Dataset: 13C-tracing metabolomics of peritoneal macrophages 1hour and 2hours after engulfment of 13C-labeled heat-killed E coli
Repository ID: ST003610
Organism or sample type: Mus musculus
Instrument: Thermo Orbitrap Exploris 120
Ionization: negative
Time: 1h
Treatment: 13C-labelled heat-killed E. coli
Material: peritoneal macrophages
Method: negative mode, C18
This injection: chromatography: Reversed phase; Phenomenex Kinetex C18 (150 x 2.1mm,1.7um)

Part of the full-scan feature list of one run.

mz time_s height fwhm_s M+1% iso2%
158.912 152 1.8e5 8 - -
79.943 152 1.6e5 2 - -
700.987 152 1.5e5 5 - -
660.380 152 1.2e5 4 - -
710.973 152 3.7e5 5 94 -
809.519 152 3.6e5 1 - -
687.478 152 3.5e5 5 - -
389.287 152 3.1e5 2 - -
685.460 152 2.7e5 2 53 -
673.481 152 2.7e5 7 - -
160.038 152 1.9e5 5 - -
382.263 152 1.5e5 2 - -
612.386 152 1.3e5 3 - -
816.577 152 1.1e5 2 - -
349.091 152 1.1e5 2 - -
365.249 152 5.6e5 15 - -
248.582 152 2.7e5 17 - -
712.989 152 2.6e5 2 73 -
135.971 152 2.3e5 13 - -
611.329 152 1.6e5 7 - -
147.959 152 1.6e5 3 - -
179.910 152 1.4e5 4 - -
126.905 152 1.1e5 3 - -
135.945 153 5.4e5 17 - -
92.838 153 2.2e5 2 - -
724.484 153 1.6e5 11 - -
97.328 153 3.0e5 7 - -
91.317 153 2.6e5 2 - -
187.098 153 2.2e5 5 - -
135.042 153 1.8e5 5 - -
672.452 153 1.4e5 4 - -
299.259 153 1.1e5 2 - -
413.291 153 3.4e5 1 - -
171.103 153 2.9e5 2 - -
366.210 153 2.9e5 2 - -
613.560 153 1.6e5 13 - -
735.501 153 1.5e5 8 - -
896.574 154 2.1e5 3 - -
239.202 154 1.7e5 2 - -
527.254 154 1.7e5 12 - -
101.024 154 1.6e5 16 - -
202.970 154 1.3e5 2 - -
782.497 154 1.1e5 2 - -
83.058 154 2.5e5 1 - -
248.973 154 1.7e5 7 - -
82.945 154 1.7e5 1 - -
674.467 154 1.4e5 2 - -
761.559 154 1.3e5 3 - -
750.592 154 1.3e5 1 - -
819.496 154 1.1e5 2 - -
369.269 154 6.5e5 5 - -
554.346 154 4.0e5 3 44 -
82.834 154 3.8e5 2 - -
540.330 154 2.0e5 7 - -
278.050 154 1.4e5 6 - -
121.030 154 1.3e5 12 - -
372.294 154 1.3e5 4 - -
580.361 154 1.3e5 2 - -
751.587 154 1.1e5 2 - -
91.317 154 2.9e5 1 - -
724.988 154 1.7e5 5 - -
315.254 154 1.7e5 9 - -
127.341 154 1.4e5 18 - -
623.215 154 1.3e5 4 - -
83.169 154 1.1e5 1 - -
305.216 154 8.8e4 2 - -
187.061 154 8.6e4 2 - -
85.725 155 2.9e5 2 - -
387.294 155 1.5e5 3 - -
367.250 155 1.5e5 2 - -
167.837 155 1.3e5 2 - -
792.576 155 1.2e5 2 - -
469.293 155 1.5e5 3 - -
335.022 155 1.2e5 3 - -
134.897 155 3.7e5 3 - -
389.331 155 2.7e5 11 - -
725.493 155 1.6e5 4 - -
112.999 155 1.5e5 3 - -
790.553 155 1.3e5 8 - -
509.261 155 1.2e5 2 - -
866.592 155 1.0e5 3 - -
722.471 155 3.4e5 2 - -
680.472 155 2.9e5 8 58 -
241.217 155 2.8e5 2 - -
365.284 155 2.7e5 8 - -
509.343 155 2.5e5 2 - -
402.142 155 1.6e5 3 - -
629.368 155 1.5e5 5 - -
157.087 155 1.2e5 2 - -
396.296 155 8.8e4 2 - -
365.249 156 6.4e5 5 - -
337.234 156 6.1e5 32 - -
95.728 156 5.7e5 2 - -
873.459 156 5.7e5 2 73 -
365.277 156 5.4e5 9 - -
86.172 156 3.9e5 2 - -
193.385 156 3.0e5 2 - -
330.292 156 1.8e5 6 - -
602.357 156 1.6e5 23 - -
91.816 156 1.5e5 9 - -
900.569 156 1.3e5 2 - -
365.280 156 6.5e5 11 - -
277.184 156 5.5e5 44 - -
95.840 156 2.5e5 2 - -
128.035 156 2.1e5 17 - -
518.281 156 1.8e5 5 - -
686.470 156 1.7e5 6 - -
161.022 156 1.6e5 17 - -
501.230 156 1.2e5 1 - -
736.986 156 9.8e4 2 - -
255.088 156 8.2e4 3 - -
762.585 156 2.0e5 15 - -
147.959 156 1.5e5 5 - -
157.123 156 1.1e5 4 - -
369.268 157 5.3e5 4 - -
178.067 157 1.8e5 5 - -
381.241 157 1.4e5 7 - -
505.375 157 1.3e5 2 - -
160.038 157 1.2e5 1 - -
149.995 157 1.9e5 5 - -
844.607 157 1.1e5 1 - -
447.244 157 1.9e5 9 - -
335.236 157 1.6e5 2 - -
471.274 157 1.5e5 5 - -
100.934 157 1.3e5 2 - -
763.532 157 1.1e5 2 - -
547.235 157 1.1e5 2 - -
80.975 157 9.2e4 4 - -
137.892 157 6.1e5 15 - -
367.246 157 4.1e5 9 - -
535.402 157 3.7e5 12 - -
415.262 157 2.3e5 2 - -
298.156 157 1.7e5 7 - -
539.326 157 1.2e5 6 - -
403.289 157 9.6e4 2 - -
83.025 158 3.6e5 4 - -
814.560 158 1.4e5 4 - -
883.534 158 1.3e5 3 - -
375.278 158 1.2e5 5 - -
455.268 158 8.1e4 2 - -
818.591 158 1.4e5 6 - -
526.203 158 1.4e5 10 - -
88.839 158 1.7e5 2 - -
726.544 158 1.4e5 12 - -
157.863 158 1.2e5 4 - -
672.452 158 8.7e4 4 - -
760.513 158 7.7e5 22 43 -
515.282 158 7.6e5 74 - -
823.549 158 4.7e5 2 - -
367.246 158 4.0e5 3 - -
408.269 158 1.8e5 3 - -
713.492 158 1.5e5 5 - -
504.211 158 1.3e5 4 - -
702.544 158 1.1e5 3 - -
457.275 158 9.7e4 3 - -
365.232 158 8.3e4 3 - -
323.189 159 1.9e5 1 - -
365.288 159 1.7e5 8 - -
725.494 159 1.4e5 4 - -
793.558 159 1.3e5 12 - -
661.376 159 1.1e5 5 - -
648.308 159 9.9e4 2 - -
382.264 159 9.1e4 3 - -
674.485 159 8.4e4 3 - -
156.866 159 7.7e4 2 - -
369.268 159 6.8e5 5 - -
399.221 159 2.1e5 1 - -
471.264 159 1.4e5 14 - -
147.019 159 1.2e5 4 - -
393.312 159 1.0e5 8 - -
75.009 159 9.7e4 2 - -
777.625 159 3.9e5 1 54 -
458.261 159 1.9e5 18 - -
248.582 159 1.8e5 6 - -
821.648 159 1.6e5 5 - -
623.216 159 1.4e5 8 - -
704.569 159 1.3e5 9 - -
121.016 159 1.1e5 4 - -
284.268 159 1.1e5 5 - -
437.305 159 1.1e5 2 - -
737.517 159 1.0e5 4 - -
501.230 159 8.7e4 2 - -
733.503 160 4.1e5 2 - -
556.317 160 3.0e5 7 - -
849.566 160 2.5e5 2 - -
591.333 160 2.0e5 4 - -
840.570 160 1.8e5 10 - -
649.303 160 1.7e5 10 - -
289.070 160 1.4e5 3 - -
334.252 160 1.0e5 1 - -
97.328 160 2.4e5 2 - -
98.619 160 1.9e5 3 - -
673.965 160 1.9e5 6 - -
580.362 160 1.8e5 8 - -
792.576 160 1.2e5 19 - -
112.999 160 1.2e5 4 - -
524.381 160 1.7e5 7 - -
443.268 160 1.2e5 4 - -
159.942 160 1.2e5 3 - -
331.284 160 1.1e5 8 - -
536.406 160 9.1e4 2 - -
187.061 160 8.7e4 4 - -
899.565 160 2.1e5 3 - -
91.317 161 2.9e5 1 - -
467.082 161 1.8e5 1 - -
821.533 161 1.7e5 2 - -
125.900 161 1.4e5 9 - -
160.868 161 1.4e5 4 - -
597.368 161 1.3e5 8 - -
481.303 161 1.1e5 12 - -
575.248 161 1.1e5 2 - -
365.226 161 7.3e5 2 - -
659.544 161 4.6e5 2 67 -
465.085 161 3.4e5 1 - -
505.206 161 2.7e5 16 - -
299.259 161 2.6e5 2 - -
745.559 161 1.5e5 16 - -
338.237 161 1.4e5 12 - -
818.548 161 1.4e5 4 - -
80.002 161 1.3e5 6 - -
759.519 161 1.3e5 2 - -
285.083 161 1.2e5 13 - -
335.236 161 1.2e5 2 - -
558.315 161 1.0e5 5 - -
825.565 161 4.4e5 5 48 -
132.868 161 2.8e5 15 - -
367.223 161 2.2e5 2 - -
806.498 161 2.0e5 11 - -
700.988 161 1.7e5 4 - -
724.526 161 1.3e5 7 - -
362.282 161 1.3e5 6 - -
648.308 161 1.3e5 1 - -
341.044 161 1.2e5 4 - -
758.498 161 1.0e5 2 - -
816.576 162 1.6e5 11 - -
366.222 162 1.5e5 9 - -
685.964 162 1.2e5 4 - -
345.168 162 1.2e5 2 - -
649.519 162 1.3e5 4 - -
457.258 162 6.4e5 30 - -
647.466 162 2.2e5 13 - -
465.322 162 2.1e5 2 - -
844.608 162 1.9e5 4 - -
469.293 162 1.8e5 7 - -
351.231 162 1.5e5 9 - -
724.485 162 1.2e5 2 - -
173.046 162 1.2e5 6 - -
674.468 162 1.2e5 3 - -
278.055 162 1.1e5 2 - -
777.563 162 7.9e4 2 - -
583.513 162 7.2e5 3 44 -
792.555 162 2.7e5 6 - -
389.288 162 2.0e5 4 - -
822.559 162 1.6e5 2 - -
160.911 162 1.5e5 14 - -
187.098 162 1.5e5 5 - -
539.326 162 1.3e5 6 - -
125.899 162 1.2e5 7 - -
343.177 162 1.1e5 7 - -
525.357 162 1.1e5 2 - -
581.402 162 9.5e4 4 - -
341.167 162 9.2e4 4 - -
807.501 162 9.1e4 4 - -
369.268 163 6.7e5 3 - -
365.278 163 6.1e5 19 - -
790.542 163 1.6e5 6 - -
849.550 163 1.4e5 2 - -
814.560 163 1.3e5 4 - -
403.289 163 1.1e5 2 - -
586.362 163 2.2e5 15 - -
580.235 163 1.2e5 3 - -
411.288 163 1.1e5 2 - -
771.630 163 1.1e5 2 - -
725.995 163 8.9e4 2 - -
365.235 163 8.9e4 2 - -
521.388 163 1.5e5 7 - -
611.330 163 1.4e5 4 - -
629.368 163 1.3e5 5 - -
519.258 163 1.3e5 8 - -
847.570 164 2.6e5 4 50 -
772.633 164 1.9e5 3 - -
822.579 164 1.3e5 5 - -
514.369 164 8.9e4 2 - -
83.025 164 5.6e5 1 - -
684.455 164 3.0e5 7 - -
823.549 164 2.7e5 3 51 -
551.363 164 1.3e5 17 - -
671.950 164 1.3e5 4 - -
585.529 164 1.3e5 5 - -
157.123 164 1.2e5 4 - -
770.627 164 2.2e5 3 - -
157.863 164 2.0e5 4 - -
713.492 164 1.5e5 7 - -
127.341 164 1.3e5 2 - -
315.254 164 1.1e5 2 - -
758.527 164 8.5e4 5 - -
343.995 164 7.8e4 4 - -
736.483 164 2.0e5 11 - -
518.281 164 1.4e5 10 - -
375.278 164 1.4e5 2 - -
199.007 164 1.4e5 7 - -
126.905 164 1.0e5 2 - -
341.181 164 9.3e4 5 - -
753.626 165 2.0e5 2 60 -
849.644 165 1.5e5 11 - -
169.834 165 1.4e5 7 - -
700.529 165 1.4e5 12 - -
735.501 165 1.3e5 7 - -
776.577 165 1.2e5 2 - -
759.520 165 1.2e5 2 - -
845.567 165 9.3e4 2 - -
315.210 165 3.3e5 2 - -
710.471 165 2.9e5 7 - -
819.496 165 1.5e5 19 - -
671.448 165 1.4e5 9 - -
591.334 165 1.4e5 3 - -
674.485 165 9.7e4 3 - -
618.485 165 8.5e4 2 - -
329.249 165 6.9e5 2 27 -
787.551 165 4.1e5 2 - -
389.326 165 4.0e5 11 - -
365.225 165 3.5e5 2 - -
375.221 165 2.1e5 2 - -
101.510 165 2.0e5 3 - -
793.535 165 2.0e5 8 - -
719.466 165 1.5e5 5 - -
871.691 165 1.4e5 8 - -
185.075 165 1.3e5 6 - -
659.544 165 1.3e5 2 - -
752.589 165 1.3e5 4 - -
242.221 165 1.2e5 2 - -
101.621 165 1.1e5 2 - -
758.498 165 8.5e4 3 - -
571.513 165 3.0e5 2 - -
712.988 165 1.7e5 12 - -
539.390 165 1.1e5 6 - -
367.223 165 1.0e5 2 - -
763.533 165 9.1e4 6 - -
80.975 166 1.3e5 4 - -
939.597 166 1.2e5 3 - -
149.995 166 1.0e5 6 - -
68.996 166 1.7e5 7 - -
447.245 166 1.4e5 7 - -
240.077 166 1.1e5 5 - -
408.269 166 9.6e4 2 - -
97.328 166 1.9e5 3 - -
611.330 166 1.8e5 6 - -
873.583 166 1.4e5 3 - -
724.485 166 1.4e5 2 - -
714.508 167 2.5e5 6 50 -
813.547 167 2.4e5 6 - -
394.299 167 2.4e5 25 - -
795.573 167 1.7e5 10 - -
353.032 167 1.2e5 6 - -
698.513 167 1.0e5 1 - -
844.607 167 1.0e5 6 - -
825.565 167 2.5e5 3 - -
776.556 167 1.9e5 11 - -
796.545 167 1.8e5 16 - -
389.283 167 1.4e5 6 - -
745.502 167 1.4e5 2 - -
91.816 167 1.3e5 4 - -
660.381 167 1.2e5 4 - -
493.188 167 1.2e5 3 - -
828.569 167 1.0e5 2 - -
547.236 167 1.0e5 4 - -
78.919 167 6.2e5 138 - -
389.296 167 3.1e5 3 - -
700.485 167 1.9e5 3 - -
790.551 167 1.4e5 4 - -
72.993 167 1.2e5 24 - -
758.526 167 9.8e4 2 - -
536.406 167 1.1e5 2 - -
814.561 167 9.1e4 3 - -
513.303 167 8.7e4 4 - -
369.268 168 6.9e5 3 - -
415.307 168 3.1e5 2 - -
347.262 168 1.4e5 5 - -
802.554 168 1.3e5 2 - -
680.472 168 1.7e5 2 - -
469.293 168 8.5e4 5 - -
311.296 168 3.8e5 4 - -
255.088 168 1.2e5 9 - -
91.816 168 1.1e5 2 - -
135.902 168 1.1e5 6 - -
418.344 168 9.6e4 3 - -
758.498 168 9.5e4 3 - -
727.547 168 8.9e4 3 - -
525.375 168 2.2e5 5 - -
851.581 168 2.1e5 2 - -
344.170 168 1.7e5 2 - -
840.569 168 1.4e5 2 - -
571.513 169 6.7e5 2 34 -
471.274 169 1.6e5 6 - -
818.548 169 1.6e5 12 42 -
699.497 169 1.4e5 8 - -
337.205 169 1.3e5 3 - -
128.035 169 1.0e5 4 - -
735.981 169 2.3e5 5 - -
740.539 169 1.8e5 8 - -
